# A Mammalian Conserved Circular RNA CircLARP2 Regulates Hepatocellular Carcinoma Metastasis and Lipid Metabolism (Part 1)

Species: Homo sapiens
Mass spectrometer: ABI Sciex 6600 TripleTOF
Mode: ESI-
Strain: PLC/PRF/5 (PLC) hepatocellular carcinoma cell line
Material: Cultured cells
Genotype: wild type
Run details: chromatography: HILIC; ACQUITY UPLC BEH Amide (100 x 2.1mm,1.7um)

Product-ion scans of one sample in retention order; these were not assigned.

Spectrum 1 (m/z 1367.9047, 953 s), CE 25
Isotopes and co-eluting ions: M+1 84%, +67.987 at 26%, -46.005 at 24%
152.9951 / 34; 227.2015 / 37; 253.2180 / 100; 281.2490 / 43; 301.9507 / 12; 363.1949 / 9; 389.2103 / 20; 448.6956 / 8;
775.3863 / 17; 803.4254 / 8; 829.4449 / 12; 1367.9088 / 53

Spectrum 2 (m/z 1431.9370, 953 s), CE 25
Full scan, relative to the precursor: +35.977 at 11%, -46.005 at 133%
120.1012 / 13; 152.9955 / 43; 224.9662 / 13; 253.2192 / 73; 267.2331 / 39; 279.2343 / 100; 281.2469 / 13; 422.2161 / 14;
501.5698 / 14; 610.2051 / 15; 686.5521 / 17; 827.4330 / 14; 1431.9315 / 43

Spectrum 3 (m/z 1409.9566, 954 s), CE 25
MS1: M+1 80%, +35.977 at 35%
78.9581 / 48; 152.9955 / 78; 253.2180 / 100; 267.2340 / 50; 279.2339 / 95; 281.2506 / 12; 389.2120 / 27; 403.2284 / 15;
415.2260 / 26; 433.2376 / 10; 669.4526 / 17; 683.4672 / 18; 695.4684 / 10; 1409.9371 / 16

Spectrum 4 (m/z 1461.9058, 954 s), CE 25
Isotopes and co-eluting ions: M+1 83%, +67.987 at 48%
78.9583 / 8; 127.0140 / 7; 152.9959 / 24; 253.2180 / 100; 281.2492 / 28; 301.8977 / 10; 389.2121 / 23; 429.7190 / 6;
577.2659 / 6; 666.4138 / 6; 801.4108 / 11; 829.4419 / 14; 1139.6951 / 7; 1393.9274 / 48

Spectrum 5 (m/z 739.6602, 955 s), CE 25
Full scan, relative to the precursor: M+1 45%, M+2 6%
233.7857 / 86; 257.2709 / 81; 331.4041 / 93; 487.7001 / 90; 595.1192 / 100; 642.9064 / 94

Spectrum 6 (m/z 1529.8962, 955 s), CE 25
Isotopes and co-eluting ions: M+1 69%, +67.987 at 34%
99.7140 / 11; 152.9950 / 25; 217.8462 / 17; 223.3220 / 12; 253.2182 / 100; 281.2505 / 21; 389.2110 / 16; 625.0181 / 15;
801.4019 / 19; 829.4387 / 16; 1393.9175 / 46

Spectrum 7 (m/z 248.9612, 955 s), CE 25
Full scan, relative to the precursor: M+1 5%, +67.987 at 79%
112.9849 / 100; 180.9719 / 3

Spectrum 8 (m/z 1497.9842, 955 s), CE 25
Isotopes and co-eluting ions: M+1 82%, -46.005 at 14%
78.9583 / 34; 152.9952 / 70; 279.2339 / 100; 281.2502 / 43; 301.9106 / 14; 327.2331 / 13; 415.2278 / 21; 433.2405 / 15;
506.9546 / 13; 558.2981 / 12; 687.0368 / 11; 812.3277 / 14; 930.9753 / 13

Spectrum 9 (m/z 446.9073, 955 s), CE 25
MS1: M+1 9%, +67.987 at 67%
81.7786 / 7; 103.5831 / 6; 174.9559 / 100; 242.9438 / 39

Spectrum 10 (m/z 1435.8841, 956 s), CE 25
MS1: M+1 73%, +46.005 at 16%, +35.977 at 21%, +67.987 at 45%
78.9580 / 25; 79.0532 / 16; 152.9954 / 73; 215.7970 / 36; 253.2177 / 77; 267.2339 / 34; 279.2352 / 100; 281.2486 / 18;
289.0899 / 21; 415.2267 / 19; 775.3845 / 17; 1138.2804 / 19; 1367.9058 / 49; 1409.8359 / 18

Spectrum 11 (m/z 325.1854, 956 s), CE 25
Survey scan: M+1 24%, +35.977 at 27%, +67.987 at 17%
87.9758 / 2; 104.9527 / 3; 189.0080 / 14; 325.1850 / 100

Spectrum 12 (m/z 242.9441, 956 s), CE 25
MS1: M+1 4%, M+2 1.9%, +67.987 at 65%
146.9608 / 26; 174.9559 / 100

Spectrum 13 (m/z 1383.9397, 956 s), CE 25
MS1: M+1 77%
78.9583 / 24; 152.9956 / 62; 253.2181 / 100; 267.2353 / 50; 279.2342 / 56; 281.2497 / 16; 389.2121 / 36; 415.2244 / 17;
433.2429 / 13; 952.2850 / 11; 1334.0078 / 12; 1383.9459 / 21

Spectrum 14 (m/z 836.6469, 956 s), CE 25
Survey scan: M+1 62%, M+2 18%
115.9202 / 100; 158.9751 / 62; 215.8207 / 15; 279.8310 / 15; 477.0117 / 15; 616.6946 / 21; 700.7104 / 20

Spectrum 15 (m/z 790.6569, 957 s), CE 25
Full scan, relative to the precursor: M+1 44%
112.9851 / 100; 187.2154 / 12; 255.2336 / 40; 281.2487 / 39; 283.2650 / 12; 305.8836 / 12; 460.4060 / 11; 730.5742 / 25;
774.7974 / 13

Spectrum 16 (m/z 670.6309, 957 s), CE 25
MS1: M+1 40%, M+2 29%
129.4375 / 100; 158.4246 / 96; 252.6731 / 99; 485.5706 / 98

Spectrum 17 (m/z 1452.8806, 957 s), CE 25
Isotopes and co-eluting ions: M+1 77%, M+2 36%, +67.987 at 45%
134.9626 / 17; 152.9959 / 23; 253.2198 / 100; 254.2216 / 26; 281.2488 / 33; 868.1768 / 22; 1394.9325 / 26

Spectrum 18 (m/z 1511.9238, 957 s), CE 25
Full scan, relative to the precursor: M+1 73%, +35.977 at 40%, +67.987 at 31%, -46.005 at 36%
87.1574 / 38; 99.4727 / 35; 104.8761 / 36; 200.7411 / 35; 237.2747 / 35; 253.2180 / 100; 281.2512 / 51; 414.4909 / 36;
1235.5399 / 40

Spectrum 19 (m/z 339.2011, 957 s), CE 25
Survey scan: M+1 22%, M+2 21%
101.9834 / 3; 107.9979 / 3; 108.1375 / 3; 308.9731 / 3; 327.7760 / 4; 339.2008 / 100

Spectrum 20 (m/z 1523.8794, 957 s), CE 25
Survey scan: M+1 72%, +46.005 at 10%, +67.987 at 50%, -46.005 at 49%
89.0396 / 47; 90.7727 / 42; 90.8745 / 39; 104.0255 / 38; 129.3293 / 41; 214.9133 / 100; 250.0901 / 42; 344.9476 / 82;
412.9358 / 74; 436.9943 / 71; 488.3268 / 46; 612.1837 / 54

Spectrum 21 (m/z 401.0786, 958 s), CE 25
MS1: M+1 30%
110.9671 / 18; 112.9852 / 61; 153.0295 / 15; 187.9020 / 17; 313.1013 / 51; 331.1103 / 100; 357.0902 / 69

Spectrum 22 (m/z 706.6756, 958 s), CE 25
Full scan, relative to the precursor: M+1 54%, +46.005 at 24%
209.1192 / 34; 301.9472 / 100; 359.0256 / 33; 706.6724 / 57

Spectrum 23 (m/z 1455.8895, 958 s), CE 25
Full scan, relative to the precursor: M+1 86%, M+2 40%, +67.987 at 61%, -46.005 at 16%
102.8591 / 22; 110.0534 / 23; 149.0254 / 24; 239.8584 / 25; 248.7201 / 25; 253.2193 / 57; 281.2513 / 26; 344.9475 / 68;
418.9876 / 37; 436.9951 / 100; 863.3906 / 54; 891.4105 / 48; 1455.8715 / 49

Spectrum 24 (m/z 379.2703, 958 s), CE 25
146.9608 / 4; 174.9559 / 100; 195.1727 / 4; 214.9132 / 4; 242.9446 / 16; 311.1713 / 11

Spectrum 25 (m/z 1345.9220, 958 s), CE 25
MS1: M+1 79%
78.9582 / 33; 152.9955 / 54; 227.2022 / 32; 253.2181 / 100; 255.2338 / 17; 281.2494 / 27; 363.1953 / 10; 389.2112 / 35;
407.2213 / 13; 617.4195 / 12; 643.4362 / 10; 645.4530 / 11; 671.4692 / 11; 1345.9225 / 16

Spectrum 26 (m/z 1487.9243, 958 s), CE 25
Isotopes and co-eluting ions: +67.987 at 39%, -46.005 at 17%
107.1324 / 12; 152.9956 / 29; 253.2185 / 100; 279.2325 / 57; 281.2499 / 41; 362.3260 / 12; 450.9981 / 13; 1419.9342 / 64

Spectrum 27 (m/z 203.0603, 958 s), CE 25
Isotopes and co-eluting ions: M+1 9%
99.9253 / 3; 114.9382 / 15; 118.9658 / 10; 158.8924 / 3; 158.9978 / 4; 160.8919 / 12; 161.0130 / 100; 203.0602 / 25

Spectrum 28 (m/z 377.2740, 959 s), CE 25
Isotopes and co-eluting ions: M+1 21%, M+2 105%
81.2520 / 91; 88.7679 / 96; 103.9503 / 97; 154.7466 / 94; 165.3044 / 85; 190.2140 / 89; 219.4958 / 100; 298.7641 / 100

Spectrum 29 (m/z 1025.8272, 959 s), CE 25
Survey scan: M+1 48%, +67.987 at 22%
168.0427 / 27; 209.8150 / 18; 295.2654 / 41; 669.5380 / 45; 683.5577 / 26; 965.8129 / 100

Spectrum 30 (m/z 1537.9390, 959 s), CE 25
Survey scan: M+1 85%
75.3669 / 51; 98.1305 / 55; 217.8461 / 56; 222.7736 / 55; 225.7740 / 72; 229.0935 / 53; 252.9198 / 49; 253.2181 / 100;
279.2348 / 73

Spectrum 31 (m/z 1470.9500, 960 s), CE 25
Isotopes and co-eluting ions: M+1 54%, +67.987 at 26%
78.9579 / 24; 103.0019 / 21; 152.9958 / 65; 205.1943 / 21; 253.2178 / 83; 254.2226 / 26; 260.2544 / 25; 279.2361 / 100;
280.2348 / 28; 281.2500 / 66; 303.2343 / 35; 389.2131 / 28; 728.9518 / 22; 1470.9358 / 61

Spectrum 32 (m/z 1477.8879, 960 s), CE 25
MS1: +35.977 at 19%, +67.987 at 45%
94.0695 / 21; 152.9949 / 34; 207.0344 / 23; 216.0061 / 42; 253.2179 / 100; 279.2325 / 35; 281.2505 / 43; 319.0685 / 26;
389.2156 / 21; 480.4974 / 23

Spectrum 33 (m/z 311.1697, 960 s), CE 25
146.9606 / 10; 174.9558 / 100; 223.0406 / 13; 241.0517 / 10; 267.0296 / 11; 311.1693 / 65

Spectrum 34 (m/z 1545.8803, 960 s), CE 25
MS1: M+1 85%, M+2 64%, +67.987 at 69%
110.3064 / 61; 120.3898 / 55; 216.1801 / 100; 229.6883 / 60; 253.2193 / 87; 257.6278 / 80; 347.8835 / 63; 746.7211 / 63

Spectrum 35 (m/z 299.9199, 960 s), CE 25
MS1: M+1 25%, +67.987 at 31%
106.6812 / 20; 112.9846 / 50; 124.8217 / 21; 164.3552 / 20; 187.9416 / 100; 219.3642 / 21; 231.9323 / 35

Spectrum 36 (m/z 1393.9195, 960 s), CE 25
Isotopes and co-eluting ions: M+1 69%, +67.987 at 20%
78.9582 / 7; 152.9955 / 21; 227.2028 / 5; 253.2180 / 100; 254.9445 / 4; 279.2337 / 9; 281.2496 / 28; 389.2116 / 20;
801.4106 / 17; 829.4427 / 15; 1393.9207 / 41

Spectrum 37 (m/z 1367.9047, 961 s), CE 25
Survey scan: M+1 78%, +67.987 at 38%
92.0011 / 17; 152.9958 / 32; 215.9182 / 36; 227.2021 / 19; 253.1927 / 19; 253.2175 / 100; 255.2357 / 23; 268.8122 / 18;
281.2502 / 42; 389.2116 / 27; 1367.8896 / 63

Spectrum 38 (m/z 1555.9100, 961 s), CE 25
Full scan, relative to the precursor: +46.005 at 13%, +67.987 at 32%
83.7617 / 16; 152.9955 / 31; 168.9763 / 16; 174.9259 / 17; 199.5388 / 17; 253.2184 / 100; 253.2721 / 18; 279.2331 / 30;
281.2494 / 48; 295.7319 / 16; 361.2992 / 17; 744.2543 / 17; 775.5032 / 19; 1419.9353 / 71

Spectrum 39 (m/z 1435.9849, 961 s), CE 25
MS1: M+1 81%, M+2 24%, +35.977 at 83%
78.9583 / 24; 127.1298 / 10; 152.9954 / 72; 253.2178 / 80; 267.2334 / 20; 279.2340 / 100; 281.2511 / 26; 305.2499 / 16;
371.2200 / 9; 389.2136 / 31; 415.2270 / 19; 675.8980 / 9; 683.4677 / 13; 695.4692 / 10

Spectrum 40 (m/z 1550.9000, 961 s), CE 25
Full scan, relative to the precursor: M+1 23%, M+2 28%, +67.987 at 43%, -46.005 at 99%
76.6572 / 61; 83.2203 / 74; 88.5674 / 60; 110.4105 / 72; 134.8571 / 82; 138.1367 / 72; 143.6386 / 69; 301.8336 / 79;
308.8206 / 78; 486.9780 / 100; 1359.6448 / 90

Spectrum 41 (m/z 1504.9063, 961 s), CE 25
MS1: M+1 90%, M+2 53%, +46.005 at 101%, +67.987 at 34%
83.1734 / 34; 86.3447 / 34; 141.9432 / 40; 165.8056 / 35; 167.7358 / 33; 197.5251 / 37; 222.9109 / 36; 227.7099 / 33;
253.2182 / 100; 259.9528 / 34; 281.2515 / 41; 727.8196 / 34; 1388.8806 / 42; 1420.9235 / 52

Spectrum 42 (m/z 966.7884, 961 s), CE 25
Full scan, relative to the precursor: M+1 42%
281.2493 / 100; 342.7607 / 13; 781.7243 / 11; 966.8010 / 42

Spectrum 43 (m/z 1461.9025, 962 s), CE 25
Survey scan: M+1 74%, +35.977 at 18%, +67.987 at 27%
78.9581 / 22; 152.9955 / 42; 229.9050 / 11; 253.2183 / 100; 267.2346 / 13; 279.2335 / 32; 281.2496 / 30; 389.2120 / 30;
631.5551 / 12; 801.4089 / 20; 829.4507 / 16; 874.0620 / 11; 954.3035 / 14; 1393.9161 / 56

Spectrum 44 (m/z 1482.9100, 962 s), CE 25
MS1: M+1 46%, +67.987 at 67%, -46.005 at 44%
152.9951 / 26; 253.2192 / 35; 279.2336 / 27; 288.9196 / 35; 301.9484 / 41; 326.9366 / 22; 344.9478 / 54; 362.9585 / 22;
436.9935 / 100; 550.0576 / 22; 778.8765 / 20; 891.4200 / 20; 1151.3856 / 20; 1482.8918 / 43

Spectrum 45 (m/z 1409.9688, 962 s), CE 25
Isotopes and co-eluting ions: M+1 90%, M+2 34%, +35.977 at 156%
78.9581 / 36; 98.0807 / 11; 152.9955 / 62; 182.7770 / 13; 253.2179 / 100; 267.2348 / 31; 279.2349 / 58; 281.2490 / 22;
301.8963 / 19; 389.2134 / 22; 415.2269 / 22; 601.3416 / 14

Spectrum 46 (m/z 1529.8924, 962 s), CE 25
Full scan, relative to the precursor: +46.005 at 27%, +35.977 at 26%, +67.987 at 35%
137.0347 / 49; 151.4913 / 56; 170.0966 / 52; 177.5939 / 60; 253.2183 / 89; 301.8987 / 100; 507.7570 / 51; 675.2065 / 54;
1452.8584 / 63

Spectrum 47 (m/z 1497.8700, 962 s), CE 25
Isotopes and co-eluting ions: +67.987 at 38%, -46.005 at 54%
76.9680 / 59; 78.9579 / 71; 134.8606 / 63; 253.2179 / 100; 279.2325 / 84; 301.9056 / 84; 375.7389 / 59; 554.0657 / 60;
907.6657 / 73

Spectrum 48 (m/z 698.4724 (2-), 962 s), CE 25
77.6377 / 11; 77.7951 / 11; 96.3354 / 13; 112.2911 / 12; 139.5883 / 14; 146.8700 / 13; 152.9955 / 18; 242.0929 / 12;
243.9775 / 12; 253.2184 / 100; 279.2342 / 55; 281.2499 / 56; 415.2280 / 17; 419.0590 / 12

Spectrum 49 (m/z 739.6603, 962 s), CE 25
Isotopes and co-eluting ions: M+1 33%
93.3976 / 98; 140.5571 / 95; 176.8136 / 100

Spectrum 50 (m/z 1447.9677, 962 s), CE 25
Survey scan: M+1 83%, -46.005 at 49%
78.9582 / 50; 152.9954 / 98; 253.2182 / 94; 279.2341 / 100; 281.2496 / 74; 303.2343 / 26; 389.2109 / 32; 407.2243 / 13;
415.2270 / 34; 417.2424 / 14; 433.2385 / 13; 671.4695 / 14; 719.4689 / 14; 1447.9646 / 20

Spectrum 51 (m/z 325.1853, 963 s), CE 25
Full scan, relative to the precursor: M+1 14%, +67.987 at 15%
86.1200 / 2; 140.1138 / 3; 185.8093 / 2; 189.0077 / 4; 325.1851 / 100

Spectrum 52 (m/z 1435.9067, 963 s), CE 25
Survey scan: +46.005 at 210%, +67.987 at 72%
78.9582 / 31; 152.9960 / 63; 191.2185 / 11; 213.9268 / 13; 253.2186 / 100; 267.2335 / 35; 279.2342 / 75; 281.2487 / 35;
285.0281 / 11; 389.2114 / 32; 415.2262 / 24; 447.7665 / 14; 596.1169 / 13; 1134.9968 / 12

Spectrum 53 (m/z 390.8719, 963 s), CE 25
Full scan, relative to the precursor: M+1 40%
77.5756 / 30; 103.7620 / 25; 165.7158 / 32; 202.9298 / 100; 367.8075 / 35

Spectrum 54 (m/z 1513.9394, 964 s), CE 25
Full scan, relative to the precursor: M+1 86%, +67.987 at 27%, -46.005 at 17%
111.7198 / 15; 152.9954 / 29; 166.5019 / 18; 168.6203 / 16; 216.0107 / 28; 253.2173 / 49; 255.5561 / 16; 279.2344 / 100;
281.2497 / 55; 354.3321 / 19; 415.2260 / 25; 624.8319 / 17; 827.4235 / 20; 1445.9550 / 57

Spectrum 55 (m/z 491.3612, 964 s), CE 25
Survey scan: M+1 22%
145.9514 / 84; 199.1383 / 100; 224.2581 / 83; 252.8795 / 85; 302.0253 / 89; 336.2599 / 81

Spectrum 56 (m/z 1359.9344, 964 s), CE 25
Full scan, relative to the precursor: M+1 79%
78.9583 / 39; 152.9959 / 51; 253.2184 / 100; 389.2111 / 28; 413.4912 / 25; 509.2848 / 29; 568.6369 / 30; 601.9083 / 27;
621.3358 / 24; 861.2167 / 22; 1131.8335 / 24

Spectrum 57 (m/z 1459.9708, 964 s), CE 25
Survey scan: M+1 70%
111.9355 / 76; 114.8464 / 73; 267.2355 / 100; 279.2346 / 82; 407.7095 / 71

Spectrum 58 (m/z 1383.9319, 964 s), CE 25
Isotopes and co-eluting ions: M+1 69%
83.9968 / 27; 90.9065 / 34; 152.9954 / 73; 253.2192 / 100; 267.2329 / 44; 301.9529 / 73; 455.4380 / 39; 1071.4553 / 33

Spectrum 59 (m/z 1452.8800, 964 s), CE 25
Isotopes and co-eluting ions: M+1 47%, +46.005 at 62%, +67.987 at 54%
84.0305 / 75; 84.1163 / 90; 151.9109 / 86; 304.6733 / 84; 365.3483 / 100; 789.2592 / 99

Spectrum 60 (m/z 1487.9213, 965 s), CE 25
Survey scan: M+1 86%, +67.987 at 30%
78.9584 / 9; 152.9952 / 31; 253.2181 / 100; 279.2325 / 52; 281.2503 / 36; 378.4645 / 6; 389.2109 / 24; 415.2294 / 11;
827.4291 / 12; 829.4464 / 15; 831.0618 / 7; 1329.2056 / 7; 1419.9304 / 69; 1420.9414 / 10

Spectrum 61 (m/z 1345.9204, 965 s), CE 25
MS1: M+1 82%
78.9581 / 28; 152.9955 / 57; 227.2013 / 32; 253.2181 / 100; 255.2339 / 19; 281.2504 / 28; 301.9472 / 10; 363.1959 / 12;
389.2113 / 34; 407.2219 / 15; 617.4184 / 12; 645.4532 / 12; 671.4642 / 11; 1345.9288 / 19

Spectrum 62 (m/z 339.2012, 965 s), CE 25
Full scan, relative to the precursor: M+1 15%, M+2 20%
78.0120 / 3; 214.9046 / 5; 267.8649 / 5; 287.2982 / 6; 339.2010 / 100

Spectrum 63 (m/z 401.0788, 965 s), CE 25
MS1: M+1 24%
112.9851 / 24; 163.0596 / 15; 269.2492 / 12; 275.1375 / 11; 313.0994 / 36; 331.1106 / 100; 357.0905 / 57

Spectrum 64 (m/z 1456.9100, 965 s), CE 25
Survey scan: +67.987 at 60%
84.0061 / 91; 90.4144 / 81; 103.1388 / 86; 232.5143 / 95; 251.5213 / 87; 268.3874 / 90; 831.1518 / 100

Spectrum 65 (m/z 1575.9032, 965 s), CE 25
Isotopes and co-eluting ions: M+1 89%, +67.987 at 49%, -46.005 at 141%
79.4908 / 63; 113.7823 / 53; 160.2668 / 52; 168.7358 / 54; 202.7035 / 53; 215.5445 / 100; 256.3556 / 58; 303.6975 / 70;
361.8741 / 59; 504.8132 / 74; 885.7479 / 73

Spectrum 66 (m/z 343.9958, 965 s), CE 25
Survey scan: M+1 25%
153.9630 / 18; 256.0162 / 23; 300.0069 / 54; 334.1764 / 19; 343.9970 / 100

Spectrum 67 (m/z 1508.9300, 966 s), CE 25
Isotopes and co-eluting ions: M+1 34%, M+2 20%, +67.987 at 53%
99.7975 / 44; 102.5031 / 45; 116.7223 / 45; 152.9955 / 44; 168.0251 / 43; 173.5172 / 44; 176.8310 / 43; 191.4618 / 45;
216.8009 / 69; 307.1185 / 51; 344.9488 / 63; 406.7761 / 43; 436.9920 / 100; 1402.8391 / 62

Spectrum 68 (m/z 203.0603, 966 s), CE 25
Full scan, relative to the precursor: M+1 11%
99.9248 / 4; 114.9381 / 16; 115.9202 / 7; 118.9655 / 10; 156.9987 / 4; 158.8929 / 3; 158.9975 / 6; 160.8923 / 13;
161.0129 / 100; 203.0603 / 30

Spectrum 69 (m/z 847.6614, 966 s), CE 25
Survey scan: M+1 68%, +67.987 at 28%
149.9776 / 18; 185.8744 / 18; 219.0672 / 25; 301.9503 / 62; 688.0830 / 23; 847.6618 / 100

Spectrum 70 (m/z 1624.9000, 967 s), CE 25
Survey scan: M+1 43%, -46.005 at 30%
107.0377 / 80; 165.8311 / 68; 170.0943 / 76; 284.4808 / 91; 383.9452 / 67; 897.0959 / 100; 1009.5886 / 93

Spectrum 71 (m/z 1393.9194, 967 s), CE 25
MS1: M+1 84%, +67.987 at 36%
152.9955 / 22; 248.2481 / 5; 253.2183 / 100; 279.2345 / 9; 281.2495 / 28; 389.2141 / 17; 561.8716 / 6; 801.4159 / 14;
829.4363 / 16; 1000.0574 / 5; 1097.1897 / 6; 1185.2498 / 6; 1393.9307 / 39

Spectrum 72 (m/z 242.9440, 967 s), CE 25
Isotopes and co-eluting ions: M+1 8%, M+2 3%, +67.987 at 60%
146.9608 / 25; 174.9559 / 100

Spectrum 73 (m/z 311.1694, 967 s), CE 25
146.9606 / 8; 174.9559 / 100; 223.0406 / 11; 241.0507 / 6; 242.9436 / 4; 267.0305 / 8; 311.1694 / 58

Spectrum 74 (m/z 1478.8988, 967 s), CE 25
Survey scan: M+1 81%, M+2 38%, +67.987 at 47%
130.9382 / 37; 142.0408 / 31; 253.2175 / 100; 301.9471 / 84; 743.3068 / 43; 1214.4476 / 44; 1420.9017 / 56

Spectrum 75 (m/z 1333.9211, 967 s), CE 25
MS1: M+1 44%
78.8931 / 25; 78.9581 / 36; 152.9955 / 58; 227.2031 / 34; 241.2182 / 27; 253.2193 / 39; 255.2343 / 39; 301.9032 / 100;
312.2347 / 26; 356.2352 / 28; 384.2212 / 26; 406.6962 / 27; 491.4798 / 28

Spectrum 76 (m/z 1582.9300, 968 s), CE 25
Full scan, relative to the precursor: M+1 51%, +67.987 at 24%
152.9948 / 35; 161.0762 / 31; 204.5283 / 29; 215.1584 / 74; 253.2183 / 45; 279.2330 / 100; 1072.6082 / 40

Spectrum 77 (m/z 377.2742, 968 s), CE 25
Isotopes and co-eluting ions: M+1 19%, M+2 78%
104.8862 / 65; 104.9532 / 100; 217.8496 / 74

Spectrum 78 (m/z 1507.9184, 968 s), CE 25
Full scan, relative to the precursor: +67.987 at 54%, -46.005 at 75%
86.8729 / 26; 88.1651 / 25; 238.0970 / 24; 240.4057 / 28; 269.7219 / 25; 279.2315 / 36; 301.8926 / 44; 344.9474 / 42;
436.9950 / 100; 651.5661 / 28; 746.6346 / 27; 893.0038 / 28; 1012.1805 / 27

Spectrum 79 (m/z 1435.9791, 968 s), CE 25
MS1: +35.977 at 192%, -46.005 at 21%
78.9583 / 40; 82.9592 / 11; 152.9958 / 73; 253.2186 / 100; 267.2342 / 56; 279.2342 / 35; 281.2496 / 45; 301.9534 / 16;
303.2339 / 14; 389.2119 / 27; 403.2248 / 23; 415.2296 / 14; 427.6716 / 12; 990.0463 / 13

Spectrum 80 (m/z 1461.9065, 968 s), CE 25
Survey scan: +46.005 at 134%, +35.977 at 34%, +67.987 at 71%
78.9583 / 23; 102.0277 / 12; 136.1808 / 13; 152.9953 / 54; 176.8244 / 14; 253.2176 / 100; 267.2349 / 18; 279.2344 / 48;
281.2499 / 27; 389.2127 / 17; 415.2308 / 19; 1031.6615 / 16; 1192.4174 / 16; 1393.9059 / 25

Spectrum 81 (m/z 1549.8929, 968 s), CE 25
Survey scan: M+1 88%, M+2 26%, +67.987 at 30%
90.3000 / 47; 100.4024 / 51; 301.9021 / 100; 780.4633 / 54; 1005.8273 / 60

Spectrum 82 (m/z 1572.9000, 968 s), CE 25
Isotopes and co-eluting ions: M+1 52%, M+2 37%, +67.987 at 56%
84.1865 / 74; 93.0537 / 77; 136.4046 / 75; 230.1493 / 82; 353.8731 / 82; 516.2736 / 85; 1149.9387 / 100; 1159.9919 / 88

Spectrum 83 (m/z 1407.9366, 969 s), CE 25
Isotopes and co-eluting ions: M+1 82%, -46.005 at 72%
78.9585 / 12; 152.9962 / 25; 216.1541 / 8; 216.1751 / 10; 253.2181 / 100; 267.2344 / 47; 281.2494 / 39; 389.2132 / 22;
403.2273 / 11; 430.3339 / 7; 480.9040 / 7; 815.4311 / 21; 829.4484 / 17; 1407.9324 / 51

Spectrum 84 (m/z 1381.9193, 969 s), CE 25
124.0305 / 16; 135.9288 / 17; 152.9959 / 36; 215.0666 / 26; 215.0853 / 22; 238.1005 / 19; 241.2169 / 26; 253.2178 / 100;
267.2343 / 23; 281.2503 / 32; 419.1410 / 20; 626.9429 / 24; 1381.9102 / 44

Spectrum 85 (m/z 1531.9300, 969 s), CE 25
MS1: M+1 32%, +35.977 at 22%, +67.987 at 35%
87.9165 / 66; 180.7842 / 56; 216.1755 / 100; 279.2339 / 76; 464.9995 / 59; 467.4958 / 57; 542.3651 / 76; 633.9332 / 72;
863.3356 / 61; 1386.8776 / 72

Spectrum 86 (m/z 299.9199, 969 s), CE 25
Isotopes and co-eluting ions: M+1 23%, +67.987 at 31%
77.0939 / 15; 112.9845 / 45; 117.0508 / 15; 183.9126 / 16; 187.9420 / 100; 231.9327 / 36

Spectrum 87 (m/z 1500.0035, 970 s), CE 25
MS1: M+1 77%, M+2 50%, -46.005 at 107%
78.9585 / 100; 115.9343 / 69; 152.9957 / 92; 170.1028 / 56; 215.2050 / 59; 215.2242 / 91; 227.1323 / 65; 279.2340 / 98;
281.2501 / 96; 305.2486 / 69; 558.1196 / 58; 702.1437 / 62; 705.6643 / 56; 1106.4341 / 55

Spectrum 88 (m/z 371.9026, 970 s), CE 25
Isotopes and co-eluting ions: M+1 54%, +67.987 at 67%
75.6162 / 51; 77.2778 / 50; 87.7486 / 58; 115.0751 / 51; 124.2743 / 54; 179.3644 / 57; 235.9281 / 94; 301.9452 / 100

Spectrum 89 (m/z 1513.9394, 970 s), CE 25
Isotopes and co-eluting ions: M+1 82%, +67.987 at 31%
76.0074 / 12; 143.1563 / 14; 152.9956 / 45; 217.1632 / 16; 253.2178 / 83; 259.9704 / 13; 279.2341 / 93; 281.2500 / 61;
384.1454 / 14; 415.2304 / 21; 827.4402 / 20; 1331.5447 / 15; 1445.9463 / 100; 1451.4711 / 15

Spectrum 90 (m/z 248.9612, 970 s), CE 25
112.9849 / 100; 180.9738 / 3

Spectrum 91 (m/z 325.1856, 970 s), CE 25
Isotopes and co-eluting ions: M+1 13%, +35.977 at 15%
144.9042 / 3; 189.0079 / 9; 301.9000 / 6; 325.1854 / 100
